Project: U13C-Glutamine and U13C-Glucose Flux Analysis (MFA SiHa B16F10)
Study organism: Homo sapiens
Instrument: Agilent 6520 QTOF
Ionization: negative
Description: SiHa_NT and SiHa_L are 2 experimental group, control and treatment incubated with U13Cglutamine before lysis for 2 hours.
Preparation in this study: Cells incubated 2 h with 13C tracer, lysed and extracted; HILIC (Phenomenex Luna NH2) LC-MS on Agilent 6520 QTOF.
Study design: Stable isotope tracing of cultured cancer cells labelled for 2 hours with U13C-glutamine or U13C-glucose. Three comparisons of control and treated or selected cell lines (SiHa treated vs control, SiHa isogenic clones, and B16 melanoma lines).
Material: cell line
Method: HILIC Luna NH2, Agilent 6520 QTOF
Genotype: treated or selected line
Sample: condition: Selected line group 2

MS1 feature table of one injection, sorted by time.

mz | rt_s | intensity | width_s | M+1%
297.028 | 1903 | 1.1e3 | 96 | -
249.032 | 1904 | 2.2e3 | 22 | -
409.237 | 1904 | 1.1e3 | 13 | -
443.131 | 1908 | 1.4e3 | 25 | -
599.236 | 1909 | 1.5e3 | 19 | -
728.558 | 1910 | 2.2e3 | 94 | -
176.926 | 1910 | 1.1e3 | 8 | -
168.963 | 1911 | 1.1e3 | 14 | -
448.987 | 1912 | 1.2e3 | 40 | 36
702.542 | 1912 | 1.2e3 | 89 | -
260.919 | 1912 | 1.1e3 | 56 | -
290.064 | 1912 | 1.1e3 | 11 | -
872.675 | 1913 | 1.1e3 | 25 | -
249.033 | 1915 | 2.5e3 | 6 | -
195.034 | 1915 | 1.5e3 | 46 | -
389.308 | 1916 | 1.4e3 | 35 | -
196.994 | 1917 | 1.2e3 | 28 | -
247.045 | 1918 | 3.2e3 | 16 | -
257.924 | 1918 | 2.0e3 | 169 | -
209.070 | 1918 | 1.3e3 | 12 | -
290.060 | 1918 | 1.2e3 | 20 | -
500.840 | 1918 | 1.2e3 | 33 | -
293.889 | 1919 | 1.9e3 | 24 | -
312.984 | 1919 | 1.6e3 | 28 | -
357.996 | 1921 | 1.2e3 | 107 | -
249.028 | 1922 | 2.1e3 | 15 | -
254.906 | 1922 | 1.2e3 | 73 | -
441.872 | 1923 | 1.1e3 | 146 | -
272.103 | 1925 | 1.1e3 | 48 | -
120.037 | 1926 | 1.9e3 | 126 | -
409.244 | 1926 | 1.4e3 | 13 | -
599.236 | 1926 | 1.2e3 | 9 | -
209.068 | 1928 | 1.6e3 | 77 | -
318.885 | 1929 | 2.0e3 | 21 | -
293.891 | 1929 | 1.8e3 | 130 | -
465.158 | 1929 | 1.7e3 | 30 | -
291.098 | 1929 | 1.4e3 | 62 | -
192.904 | 1929 | 1.3e3 | 111 | -
270.883 | 1930 | 1.1e3 | 9 | -
259.921 | 1931 | 1.4e3 | 48 | -
414.874 | 1932 | 2.6e3 | 115 | -
457.832 | 1932 | 1.2e3 | 38 | -
407.157 | 1932 | 1.1e3 | 51 | -
168.961 | 1933 | 1.1e3 | 6 | -
311.904 | 1934 | 1.2e3 | 38 | -
176.929 | 1934 | 1.1e3 | 12 | -
195.033 | 1940 | 1.4e3 | 15 | -
261.057 | 1941 | 1.2e3 | 54 | -
194.936 | 1942 | 2.6e3 | 8 | -
330.990 | 1942 | 1.1e3 | 14 | -
194.904 | 1943 | 2.3e3 | 8 | -
443.130 | 1943 | 1.2e3 | 47 | 34
439.874 | 1944 | 1.5e3 | 19 | -
409.237 | 1944 | 1.3e3 | 22 | -
406.159 | 1945 | 1.9e3 | 131 | -
176.930 | 1947 | 1.0e3 | 6 | -
442.136 | 1948 | 1.1e3 | 34 | -
306.076 | 1948 | 1.0e3 | 36 | -
389.308 | 1949 | 1.5e3 | 77 | -
208.071 | 1955 | 3.2e3 | 408 | -
312.986 | 1956 | 1.5e3 | 73 | 31
291.101 | 1956 | 1.3e3 | 14 | -
272.103 | 1956 | 1.2e3 | 51 | -
263.100 | 1956 | 1.0e3 | 11 | -
196.904 | 1957 | 1.2e3 | 55 | -
288.910 | 1960 | 2.0e3 | 102 | -
465.154 | 1960 | 1.5e3 | 7 | -
174.057 | 1961 | 1.7e3 | 10 | -
233.046 | 1962 | 2.4e3 | 185 | -
235.182 | 1962 | 1.4e3 | 10 | -
270.881 | 1964 | 1.3e3 | 82 | -
330.993 | 1964 | 1.1e3 | 87 | -
194.905 | 1966 | 2.3e3 | 9 | -
318.888 | 1967 | 2.0e3 | 75 | -
194.936 | 1968 | 2.6e3 | 10 | -
500.840 | 1968 | 1.2e3 | 62 | -
465.161 | 1969 | 1.6e3 | 7 | -
457.831 | 1969 | 1.0e3 | 62 | -
330.988 | 1970 | 1.2e3 | 8 | -
286.102 | 1975 | 1.1e3 | 67 | -
409.239 | 1976 | 1.5e3 | 64 | -
150.936 | 1976 | 1.1e3 | 23 | -
443.130 | 1977 | 1.3e3 | 46 | -
235.182 | 1977 | 1.2e3 | 18 | -
194.927 | 1978 | 2.3e3 | 8 | -
209.067 | 1979 | 1.4e3 | 14 | -
412.823 | 1979 | 1.4e3 | 40 | -
173.076 | 1979 | 1.3e3 | 20 | -
194.937 | 1980 | 2.7e3 | 9 | -
312.905 | 1981 | 1.7e3 | 36 | 26
412.826 | 1981 | 1.2e3 | 8 | -
194.905 | 1982 | 2.4e3 | 9 | -
476.840 | 1982 | 1.5e3 | 70 | -
255.233 | 1983 | 2.6e3 | 317 | 23
358.879 | 1983 | 1.1e3 | 142 | -
448.988 | 1986 | 1.1e3 | 74 | -
194.928 | 1987 | 2.6e3 | 4 | -
171.138 | 1987 | 1.2e3 | 81 | -
195.030 | 1987 | 1.1e3 | 12 | -
214.914 | 1988 | 1.4e3 | 22 | -
332.272 | 1991 | 1.2e3 | 11 | -
194.904 | 1992 | 2.5e3 | 15 | -
465.156 | 1992 | 1.5e3 | 18 | -
261.057 | 1993 | 1.2e3 | 43 | -
194.937 | 1997 | 2.4e3 | 15 | -
141.016 | 1997 | 1.1e3 | 62 | -
355.998 | 1997 | 1.1e3 | 39 | -
249.032 | 1998 | 1.9e3 | 25 | -
465.148 | 1998 | 1.6e3 | 5 | 38
120.039 | 2000 | 1.7e3 | 12 | -
439.875 | 2001 | 1.3e3 | 92 | -
138.935 | 2001 | 1.1e3 | 35 | -
465.156 | 2003 | 1.5e3 | 16 | -
254.906 | 2003 | 1.2e3 | 97 | -
288.910 | 2004 | 1.7e3 | 97 | -
212.078 | 2004 | 1.1e3 | 40 | -
330.915 | 2005 | 1.1e3 | 41 | -
173.076 | 2006 | 1.2e3 | 68 | -
332.267 | 2007 | 1.3e3 | 11 | -
264.010 | 2007 | 1.1e3 | 18 | -
194.930 | 2008 | 3.0e3 | 9 | -
235.180 | 2008 | 1.4e3 | 76 | -
264.006 | 2009 | 1.4e3 | 11 | -
848.612 | 2013 | 1.1e3 | 34 | -
261.059 | 2015 | 1.4e3 | 12 | -
285.046 | 2016 | 2.5e3 | 47 | -
259.921 | 2016 | 1.3e3 | 96 | -
195.034 | 2016 | 1.2e3 | 50 | -
141.013 | 2018 | 1.1e3 | 9 | -
407.157 | 2019 | 1.0e3 | 22 | -
465.153 | 2020 | 1.3e3 | 9 | -
249.030 | 2021 | 2.2e3 | 15 | -
260.919 | 2021 | 1.1e3 | 20 | -
417.072 | 2025 | 2.4e3 | 6 | -
264.008 | 2025 | 1.3e3 | 46 | -
176.927 | 2026 | 1.4e3 | 57 | -
332.270 | 2026 | 1.3e3 | 52 | -
285.045 | 2027 | 2.6e3 | 21 | -
261.058 | 2028 | 1.2e3 | 9 | -
277.119 | 2029 | 1.1e3 | 64 | -
194.929 | 2032 | 2.7e3 | 9 | -
406.157 | 2032 | 1.4e3 | 8 | -
334.143 | 2032 | 1.4e3 | 145 | -
261.055 | 2032 | 1.4e3 | 17 | -
294.889 | 2033 | 1.4e3 | 50 | -
291.100 | 2034 | 1.3e3 | 10 | -
233.044 | 2035 | 1.7e3 | 8 | -
465.156 | 2037 | 1.4e3 | 10 | -
327.027 | 2038 | 1.2e3 | 35 | -
409.241 | 2039 | 1.2e3 | 65 | -
255.231 | 2040 | 2.3e3 | 6 | 26
297.028 | 2041 | 1.1e3 | 73 | -
272.101 | 2042 | 1.1e3 | 30 | -
448.987 | 2042 | 1.1e3 | 66 | -
194.937 | 2044 | 2.7e3 | 9 | -
192.904 | 2045 | 1.1e3 | 62 | -
261.059 | 2046 | 1.2e3 | 12 | -
194.928 | 2047 | 2.8e3 | 13 | -
249.033 | 2051 | 2.5e3 | 42 | -
379.908 | 2051 | 1.1e3 | 21 | -
211.074 | 2052 | 2.1e3 | 9 | -
334.140 | 2052 | 1.0e3 | 12 | -
234.923 | 2054 | 1.6e3 | 61 | -
500.837 | 2054 | 1.1e3 | 59 | -
330.989 | 2057 | 1.1e3 | 27 | -
465.159 | 2066 | 1.5e3 | 20 | -
261.056 | 2067 | 1.4e3 | 32 | -
272.104 | 2067 | 1.1e3 | 26 | -
406.159 | 2069 | 1.6e3 | 46 | -
297.027 | 2069 | 1.2e3 | 23 | -
443.130 | 2071 | 1.5e3 | 74 | -
414.870 | 2072 | 1.1e3 | 5 | -
168.966 | 2072 | 1.1e3 | 8 | -
293.891 | 2076 | 1.2e3 | 20 | -
442.135 | 2078 | 1.2e3 | 104 | -
294.888 | 2078 | 1.1e3 | 18 | -
176.929 | 2079 | 1.3e3 | 23 | -
389.308 | 2080 | 1.5e3 | 76 | -
141.016 | 2081 | 1.3e3 | 31 | -
409.236 | 2081 | 1.1e3 | 13 | -
272.104 | 2081 | 1.1e3 | 20 | -
174.060 | 2082 | 1.9e3 | 11 | -
291.100 | 2082 | 1.4e3 | 18 | -
290.058 | 2082 | 1.2e3 | 23 | -
334.143 | 2082 | 1.2e3 | 19 | -
120.037 | 2083 | 1.6e3 | 93 | -
465.157 | 2084 | 1.5e3 | 13 | -
194.927 | 2089 | 3.0e3 | 19 | -
209.067 | 2091 | 1.4e3 | 105 | -
